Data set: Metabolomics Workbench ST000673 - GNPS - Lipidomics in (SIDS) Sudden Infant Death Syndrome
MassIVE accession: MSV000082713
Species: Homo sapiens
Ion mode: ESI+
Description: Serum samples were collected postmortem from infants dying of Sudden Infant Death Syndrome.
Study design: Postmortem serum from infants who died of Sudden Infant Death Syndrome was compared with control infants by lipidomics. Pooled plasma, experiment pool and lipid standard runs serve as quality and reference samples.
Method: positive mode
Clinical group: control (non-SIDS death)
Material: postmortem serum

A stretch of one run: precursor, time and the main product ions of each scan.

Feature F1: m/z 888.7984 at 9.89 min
88.1136:38 575.5022:12 577.5178:79 589.4843:2 601.5178:3 603.5345:3 615.4975:3 871.7382:14 885.9573:1 888.7892:100

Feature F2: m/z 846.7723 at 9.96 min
261.2213:6 262.2249:5 339.2875:3 496.4393:3 521.4561:4 522.4565:8 523.4647:9 524.4719:6 525.4769:6 545.4544:19 546.4580:53 547.4646:77 548.4736:57 549.4792:92 550.4897:61 551.4922:59 571.4713:7 572.4731:24 573.4780:38 574.4876:21 575.4938:29 576.5051:12 577.5088:14 599.4988:14 600.5045:50 601.5095:78 602.5208:20 603.5236:31 604.5352:11 605.5373:14 628.5362:5 629.5394:9 759.5740:3 811.7059:19 829.7175:100 844.0267:4

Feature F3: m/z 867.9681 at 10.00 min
88.1137:86 89.1165:24 116.1441:100 117.1026:2 117.1461:19 551.5023:3 563.7941:9 564.8062:6 577.5052:2 578.5260:7 579.5170:6 580.5295:6 594.5125:4 608.5439:2 611.8693:2 850.7466:6

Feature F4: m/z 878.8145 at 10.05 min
60.0828:1 74.0988:2 100.1125:1 101.1106:1 102.1289:52 861.7036:1 878.8107:100

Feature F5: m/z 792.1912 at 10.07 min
493.4295:44 495.4255:13 495.4489:63 519.4388:58 521.4534:39 523.4697:13 547.4559:78 547.4919:20 575.4979:34 575.5135:48 616.1663:28 617.1755:100

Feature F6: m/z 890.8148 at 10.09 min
88.1134:53 575.5024:2 577.5155:10 579.5308:1 603.5320:3 605.5477:1 873.7514:1 887.9547:1 890.8093:100

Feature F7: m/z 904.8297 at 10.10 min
60.0831:1 74.0984:2 100.1132:1 101.1126:1 102.1287:32 887.7216:1 904.8243:100

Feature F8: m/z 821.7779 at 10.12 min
183.1745:1 211.2051:1 239.2364:2 245.2254:1 263.2363:4 264.2393:2 265.2521:1 285.2408:2 313.2747:3 314.2749:2 339.2889:2 340.2929:1 496.4429:1 519.4387:18 520.4427:32 521.4545:41 522.4581:71 523.4700:63 524.4725:100 547.4702:37 548.4732:75 549.4859:8 550.4893:17 551.5015:3 552.5056:6 575.5015:34 576.5043:77 577.5169:16 578.5199:41 603.5327:17 604.5355:54 606.5518:2 786.7043:3 804.7131:9 819.1122:2

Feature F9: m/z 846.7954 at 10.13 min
95.0867:1 109.1020:1 121.1013:1 123.1173:1 135.1167:1 211.2050:3 237.2203:1 239.2365:2 245.2259:3 261.2213:2 263.2365:9 265.2520:4 285.2420:4 311.2585:1 313.2734:4 319.2621:2 337.2726:2 339.2888:4 519.4382:2 521.4537:3 523.4706:8 545.4551:5 547.4675:94 549.4832:100 551.5027:24 573.4830:69 575.4986:64 577.5150:10 601.5140:86 603.5289:11 629.5480:5 811.7146:11 829.7228:54 844.0400:5

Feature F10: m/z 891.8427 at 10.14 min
88.1131:87 89.1168:11 575.4971:5 576.5078:12 577.5258:10 578.5181:14 579.5328:49 580.5332:100 590.4841:5 592.4831:3 603.5277:4 604.5371:7 618.5226:4 874.7535:18

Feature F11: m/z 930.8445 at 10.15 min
74.0983:3 88.1134:1 100.1137:1 102.1286:20 930.8402:100

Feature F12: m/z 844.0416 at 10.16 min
184.0659:10 184.0758:34 544.5363:75 544.5582:33 547.4885:100 599.4969:52

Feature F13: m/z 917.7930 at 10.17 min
88.1130:85 89.1159:10 602.5193:7 603.5410:3 604.5399:12 605.5492:47 606.5500:100 618.5192:3 900.7653:22

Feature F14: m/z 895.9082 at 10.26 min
88.1138:99 89.1168:29 116.1442:100 117.1472:15 578.5173:4 579.5235:3 592.8240:3 808.5845:4 827.7065:5 860.7075:3 878.7278:3

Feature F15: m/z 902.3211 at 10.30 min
270.2302:4 287.2350:6 288.2414:5 314.2744:4 340.2885:8 577.5117:12 578.5162:37 579.5233:57 580.5243:40 581.5436:8 587.5047:6 597.8595:50 599.4934:6 600.5012:10 601.5117:32 602.5221:65 603.5229:37 604.5361:34 605.5416:19 612.8992:5 613.8882:30 626.5098:5 627.5248:18 628.5303:18 629.5220:6 630.5419:5 786.6085:6 787.6046:5 787.6268:4 815.6968:6 866.7493:4 884.7373:6 884.7686:14 885.7610:14 899.8843:4 902.3193:100

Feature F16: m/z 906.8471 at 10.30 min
60.0843:1 74.0982:2 100.1134:1 102.1290:33 906.8434:100

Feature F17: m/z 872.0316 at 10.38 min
184.0771:51 314.2715:11 537.4861:44 550.4940:59 572.4760:60 573.4786:98 574.4695:68 575.5092:60 576.4891:91 576.5034:45 597.5178:62 598.4853:100 599.4975:69 600.4868:46 784.5875:53 854.7523:74 854.8266:37

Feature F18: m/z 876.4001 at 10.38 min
239.2375:1 245.2261:1 263.2356:3 264.2412:2 265.2506:2 266.2570:1 313.2736:2 314.2760:2 339.2889:1 340.2910:1 551.5020:1 552.5063:3 553.5085:2 573.4896:2 574.4892:6 575.5023:43 576.5057:98 577.5125:100 578.5214:97 579.5248:64 580.5386:3 581.5408:2 601.5184:29 602.5216:86 603.5253:64 604.5358:8 605.5422:6 840.7606:1 841.7465:5 858.7584:9 859.7648:25 873.9839:2

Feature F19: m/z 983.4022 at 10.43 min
74.0982:11 88.1129:21 100.1124:34 101.1108:6 604.5377:5 983.3951:100

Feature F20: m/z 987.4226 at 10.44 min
88.1137:13 89.1141:1 102.1288:4 103.1332:1 116.1434:3 117.1484:1 143.1151:1 601.5172:1 882.8688:1 884.7727:1 905.7542:32 929.7501:1 987.4172:100

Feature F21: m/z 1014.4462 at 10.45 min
102.0950:4 102.1312:4 103.1321:2 116.1458:5 130.1611:2 132.1371:7 143.1150:1 144.1024:7 158.1080:2 628.5358:3 842.7236:2 929.7239:7 929.7474:2 929.7754:5 931.7556:3 931.7773:4 932.7050:3 932.7766:100 955.7197:2 956.7506:15 956.7716:10 997.8773:3 1014.4323:14

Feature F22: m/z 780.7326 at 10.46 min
88.1145:1 116.1427:1 117.1471:1 479.4489:2 481.4588:32 493.4182:2 495.4378:12 507.4763:40 509.4900:10 521.4564:7 535.5042:7 537.5156:4 537.5270:2 549.4819:1 563.5348:100 565.5596:3 591.5654:2 597.5030:1 721.4785:2 745.6143:8 745.6516:2 763.6285:2 763.7139:20 780.7403:56

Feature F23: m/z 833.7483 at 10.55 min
184.0734:3 523.4717:1 533.4893:2 534.4922:3 535.5105:2 536.5172:6 537.5270:4 538.5072:3 538.5237:7 549.4742:3 549.4855:8 549.4969:1 551.5007:83 559.5012:4 560.5172:6 562.5027:3 564.5423:3 574.4901:2 576.5102:4 577.5155:81 588.5298:6 605.5115:1 605.5496:10 760.5806:2 773.5461:6 774.5640:2 816.7605:7 833.7514:100

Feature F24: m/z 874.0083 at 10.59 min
184.0723:9 252.2725:4 261.2177:4 313.2677:4 551.4956:3 573.4882:22 574.4991:32 574.6000:5 575.5025:59 576.5034:100 577.5166:16 578.5227:19 591.5312:11 599.5071:30 600.5024:55 600.5967:3 600.6159:3 601.5177:5 602.5202:11 602.5480:5 603.5438:4 617.5058:3 758.5626:9 758.5855:3 786.5984:53 786.6502:4 813.7675:3 838.7482:5 856.7366:40 856.7725:4

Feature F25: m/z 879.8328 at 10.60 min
575.5008:6 576.5054:23 577.5104:56 578.5173:83 579.5245:100 580.5302:96 581.5402:46 582.5428:35 603.5324:8 604.5366:34 605.5398:66 606.5442:61 607.5548:3 608.5591:3 862.7836:7 876.9952:2

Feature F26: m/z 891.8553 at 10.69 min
263.2369:1 265.2533:1 564.5045:2 565.5175:2 566.5212:3 575.5014:4 576.5052:8 577.5178:12 578.5210:22 580.5366:1 589.5177:21 590.5214:40 591.5333:57 592.5364:100 593.5490:18 594.5523:36 603.5338:30 604.5370:60 605.5480:6 606.5523:14 617.5494:11 618.5529:26 620.5685:1 632.5685:2 856.7809:1 874.7897:8 888.9575:2

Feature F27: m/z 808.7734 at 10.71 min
184.0719:36 309.3017:3 319.1861:3 369.3580:9 370.3427:6 507.4650:15 507.4850:20 509.4257:4 509.4902:99 521.4531:14 523.4676:15 523.5040:5 535.5056:75 537.4985:11 537.5307:31 549.4801:21 551.5081:4 563.5281:27 563.5488:5 565.5541:6 565.5637:7 591.5650:100 593.5793:3 748.5243:5 748.5611:24 749.5170:8 773.7776:6 791.6591:2 791.7137:11 791.7384:21 808.7728:100

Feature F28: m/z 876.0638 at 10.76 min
313.2679:5 552.5010:3 574.5834:3 575.5026:66 576.5061:100 576.5881:4 576.6779:7 577.5159:67 578.5234:96 579.5283:10 580.5563:8 588.5475:4 601.5156:50 602.5233:94 603.5226:8 604.5283:14 788.6203:6 788.6992:3 840.8449:3 858.7547:21 858.7921:10 858.8512:7 858.8859:8

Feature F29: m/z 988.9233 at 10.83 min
88.1127:2 100.1126:1 102.1285:19 579.5291:1 603.5323:2 605.5444:2 607.5634:1 872.7724:1 953.9713:1 971.7234:1 985.6661:1 988.9158:100

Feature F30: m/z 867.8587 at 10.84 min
253.2527:3 254.2558:2 327.2885:1 565.5165:2 566.5208:4 578.6825:2 579.5305:76 580.5341:100 593.5482:2 594.5516:4 865.0400:2

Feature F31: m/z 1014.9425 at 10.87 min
88.1146:12 102.1281:15 371.3678:2 579.5396:6 733.5697:2 871.7541:5 871.7904:3 927.7479:4 997.9865:6 1014.9327:100

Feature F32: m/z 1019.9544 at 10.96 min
102.1274:3 103.0853:1 103.1305:1 104.0691:1 129.1028:2 130.0892:1 130.1602:5 131.1636:2 156.1149:1 157.0948:1 161.1346:1 243.2123:1 369.3494:32 651.6232:1 653.5437:1 737.7034:3 885.7815:2 885.7982:1 912.8160:1 913.7650:1 913.8183:3 937.8177:74 959.7393:2 959.7715:2 966.7449:1 978.7467:1 1016.6517:1 1019.9431:100

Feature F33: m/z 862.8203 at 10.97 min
561.5238:17 563.5357:87 565.5529:69 575.4996:12 577.5208:14 589.5525:66 591.5649:9 593.5828:1 603.5127:1 603.5338:6 645.6166:2 761.5675:1 845.7922:17 862.8142:100

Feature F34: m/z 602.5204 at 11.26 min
88.1131:59 416.2531:7 417.2656:1 602.5134:100

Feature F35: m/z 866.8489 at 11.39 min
495.4447:1 537.5245:2 551.4990:3 565.5536:93 579.5328:91 592.5615:1 593.5828:100 607.5550:4 621.6110:4 649.6448:14 806.5814:1 849.8286:16

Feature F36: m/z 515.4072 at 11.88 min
55.0232:1 73.0286:1 88.1130:9 89.0062:2 89.1151:2 100.1101:1 101.1086:1 102.1326:3 115.0207:2 116.1420:4 117.1437:1 125.1121:3 133.0893:2 143.0154:24 147.1094:1 189.0144:1 303.0080:1 328.2153:3 329.2124:31 330.2090:2 347.2248:5 411.2091:2 413.2617:3 413.2738:1 414.2711:7 427.0532:1 428.2564:2 437.1984:7 437.2180:8 455.2209:40 471.0879:1 498.0724:1 498.3289:6 498.3937:1 498.4158:1 515.4144:100

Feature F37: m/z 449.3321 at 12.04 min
59.0632:100 88.1134:7 102.1285:4 362.2209:3 366.1575:1 366.1939:4 366.2203:3 367.1696:2 368.3412:4 389.2232:2 407.1808:2

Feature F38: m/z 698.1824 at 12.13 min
498.1497:2 521.1382:11 550.1822:1 579.1389:1 594.1651:19 638.1544:100 656.1646:10 698.1752:56

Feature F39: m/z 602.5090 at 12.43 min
88.1132:100 89.0620:2 133.0847:3 134.0925:2 177.1141:3 415.2523:2 416.2513:11 417.2561:12 537.2377:2 537.2584:2 555.2493:2 585.4465:3

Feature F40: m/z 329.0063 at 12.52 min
59.0644:2 80.9769:3 88.1130:12 98.9850:97 102.1291:6 104.9934:2 107.9672:2 116.1435:3 128.9564:3 139.0038:2 165.0455:1 174.9914:37 176.9890:19 181.0507:7 183.9886:2 224.9696:1 225.0119:2 242.1542:3 250.9983:21 252.9961:40 256.1659:3 268.9164:3 268.9400:1 269.0292:1 269.1954:4 270.1137:1 270.1419:6 311.1936:2 312.1435:1 312.1591:2 312.2166:4 312.2600:1 312.2918:2 312.3189:2 312.3309:2 329.0042:100
